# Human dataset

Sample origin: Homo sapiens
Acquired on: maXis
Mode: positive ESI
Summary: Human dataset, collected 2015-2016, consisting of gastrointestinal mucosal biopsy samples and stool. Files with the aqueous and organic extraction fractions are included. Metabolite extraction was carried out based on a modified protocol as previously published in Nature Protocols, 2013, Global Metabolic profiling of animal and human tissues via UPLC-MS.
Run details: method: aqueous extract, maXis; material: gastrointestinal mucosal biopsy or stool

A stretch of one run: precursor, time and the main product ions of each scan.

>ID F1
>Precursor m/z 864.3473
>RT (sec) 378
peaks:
102.047 ... 37, 113.037 ... 5, 117.067 ... 9, 124.055 ... 42
131.044 ... 7, 133.059 ... 100, 134.061 ... 7, 144.047 ... 5
146.064 ... 31, 155.067 ... 23, 159.069 ... 5, 166.056 ... 4
168.073 ... 13, 175.060 ... 9, 177.076 ... 57, 178.080 ... 6
190.081 ... 5, 199.084 ... 9, 221.093 ... 18, 265.111 ... 5

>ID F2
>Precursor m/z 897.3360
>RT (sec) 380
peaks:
102.044 ... 34, 113.034 ... 5, 117.064 ... 8, 124.052 ... 37
131.040 ... 7, 133.056 ... 100, 134.059 ... 6, 144.044 ... 7
146.060 ... 31, 155.063 ... 19, 159.065 ... 6, 166.051 ... 6
168.067 ... 17, 175.055 ... 10, 177.072 ... 68, 178.075 ... 4
190.076 ... 7, 199.080 ... 9, 219.072 ... 4, 221.087 ... 17
265.103 ... 5

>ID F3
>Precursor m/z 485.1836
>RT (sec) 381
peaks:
102.043 ... 31, 117.030 ... 11, 124.051 ... 44, 131.030 ... 12
133.055 ... 100, 134.058 ... 17, 137.025 ... 11, 138.002 ... 14
139.020 ... 25, 146.060 ... 31, 147.004 ... 13, 155.062 ... 30
160.010 ... 14, 161.008 ... 11, 168.070 ... 14, 177.069 ... 31
182.015 ... 25, 188.997 ... 11, 190.078 ... 12, 195.042 ... 12
196.051 ... 13, 204.969 ... 12, 207.012 ... 12, 233.009 ... 16
243.062 ... 11, 271.976 ... 14, 277.044 ... 14, 393.115 ... 13

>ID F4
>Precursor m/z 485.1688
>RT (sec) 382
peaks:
102.040 ... 100, 111.047 ... 12, 117.060 ... 16, 124.049 ... 55
133.051 ... 99, 134.055 ... 19, 134.942 ... 12, 137.996 ... 21
139.014 ... 18, 144.039 ... 11, 146.055 ... 47, 152.021 ... 16
155.057 ... 13, 168.061 ... 13, 174.024 ... 32, 177.065 ... 61
178.067 ... 13, 188.997 ... 11, 195.074 ... 11, 196.035 ... 14
204.965 ... 14, 207.001 ... 16, 218.039 ... 12, 221.080 ... 12
233.008 ... 21, 349.095 ... 12, 393.103 ... 12, 403.106 ... 15

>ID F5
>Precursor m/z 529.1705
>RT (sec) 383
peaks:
102.038 ... 73, 111.041 ... 8, 113.029 ... 5, 115.044 ... 6
117.060 ... 4, 118.059 ... 5, 124.045 ... 38, 131.021 ... 8
133.048 ... 100, 134.051 ... 5, 137.992 ... 6, 139.012 ... 9
144.034 ... 7, 146.052 ... 23, 155.055 ... 14, 159.055 ... 8
174.025 ... 5, 175.046 ... 7, 177.061 ... 54, 178.065 ... 7
196.026 ... 4, 221.076 ... 11, 233.003 ... 9, 437.106 ... 5
481.125 ... 5, 525.138 ... 6

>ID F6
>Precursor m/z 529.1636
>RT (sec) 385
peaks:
102.038 ... 48, 111.040 ... 11, 113.026 ... 6, 115.040 ... 5
117.054 ... 5, 124.044 ... 43, 133.047 ... 100, 137.009 ... 9
137.994 ... 5, 139.010 ... 12, 144.033 ... 14, 146.049 ... 37
146.995 ... 9, 151.011 ... 6, 152.015 ... 7, 155.053 ... 14
159.997 ... 7, 166.038 ... 5, 168.058 ... 14, 174.019 ... 10
175.043 ... 8, 177.058 ... 75, 221.072 ... 9, 240.037 ... 6
248.022 ... 5, 251.004 ... 5, 283.087 ... 7, 393.094 ... 8

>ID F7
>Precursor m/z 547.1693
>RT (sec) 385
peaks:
102.037 ... 52, 111.040 ... 7, 115.041 ... 4, 117.055 ... 5
124.043 ... 48, 131.030 ... 6, 133.046 ... 100, 134.050 ... 6
137.992 ... 4, 144.033 ... 11, 146.050 ... 41, 152.015 ... 5
155.053 ... 12, 159.053 ... 4, 166.040 ... 6, 168.055 ... 8
174.021 ... 8, 175.043 ... 6, 177.059 ... 61, 178.063 ... 6
190.063 ... 4, 196.029 ... 6, 204.010 ... 5, 221.072 ... 15
481.117 ... 5, 525.129 ... 6

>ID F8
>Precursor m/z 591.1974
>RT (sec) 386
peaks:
102.040 ... 51, 117.058 ... 8, 124.047 ... 44, 131.032 ... 7
133.050 ... 100, 134.053 ... 7, 137.025 ... 6, 137.994 ... 4
144.037 ... 15, 146.053 ... 34, 146.997 ... 4, 155.056 ... 17
159.057 ... 4, 160.001 ... 5, 166.044 ... 9, 168.061 ... 13
174.025 ... 5, 175.048 ... 7, 177.064 ... 59, 178.068 ... 6
188.052 ... 6, 190.068 ... 9, 199.068 ... 4, 221.078 ... 12
393.100 ... 6, 525.139 ... 5, 569.162 ... 5

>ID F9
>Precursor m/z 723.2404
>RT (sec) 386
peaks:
102.039 ... 31, 111.041 ... 7, 124.047 ... 30, 131.032 ... 8
133.050 ... 100, 134.054 ... 7, 141.068 ... 7, 144.037 ... 15
146.053 ... 41, 146.995 ... 6, 155.056 ... 12, 159.060 ... 8
164.060 ... 6, 166.042 ... 18, 168.062 ... 9, 175.046 ... 15
177.063 ... 72, 178.067 ... 7, 182.011 ... 9, 188.054 ... 9
190.065 ... 9, 199.038 ... 7, 199.072 ... 8, 210.057 ... 6
221.056 ... 7, 221.079 ... 16, 227.052 ... 8, 231.056 ... 7

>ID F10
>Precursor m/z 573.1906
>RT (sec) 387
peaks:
102.040 ... 71, 115.044 ... 5, 117.060 ... 6, 124.047 ... 47
131.033 ... 6, 133.050 ... 100, 134.053 ... 7, 137.996 ... 5
144.038 ... 9, 146.054 ... 31, 155.056 ... 16, 159.058 ... 4
166.044 ... 6, 168.061 ... 10, 174.025 ... 4, 177.064 ... 59
178.066 ... 5, 188.051 ... 5, 221.079 ... 9, 393.103 ... 4
525.145 ... 5

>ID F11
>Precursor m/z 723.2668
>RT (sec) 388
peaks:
102.044 ... 35, 113.033 ... 9, 117.062 ... 10, 124.051 ... 17
131.037 ... 11, 133.054 ... 100, 137.998 ... 8, 144.043 ... 50
146.059 ... 24, 152.026 ... 9, 155.063 ... 10, 166.050 ... 54
168.068 ... 10, 175.043 ... 18, 177.070 ... 79, 178.073 ... 9
182.017 ... 10, 188.059 ... 27, 199.080 ... 11, 210.067 ... 17
221.087 ... 19, 232.071 ... 10, 254.080 ... 13, 270.046 ... 8
277.029 ... 10, 349.107 ... 10, 494.158 ... 8, 569.174 ... 9

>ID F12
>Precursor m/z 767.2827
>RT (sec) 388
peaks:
102.044 ... 43, 113.033 ... 7, 117.064 ... 10, 124.052 ... 62
131.038 ... 16, 133.055 ... 100, 134.059 ... 7, 143.035 ... 6
144.043 ... 22, 146.059 ... 44, 155.063 ... 18, 159.064 ... 8
161.080 ... 6, 166.050 ... 28, 168.067 ... 17, 175.053 ... 8
177.070 ... 68, 188.058 ... 22, 190.075 ... 12, 193.065 ... 6
199.077 ... 16, 210.066 ... 15, 212.082 ... 5, 221.087 ... 25
232.074 ... 8, 265.099 ... 15, 349.097 ... 6, 481.144 ... 6
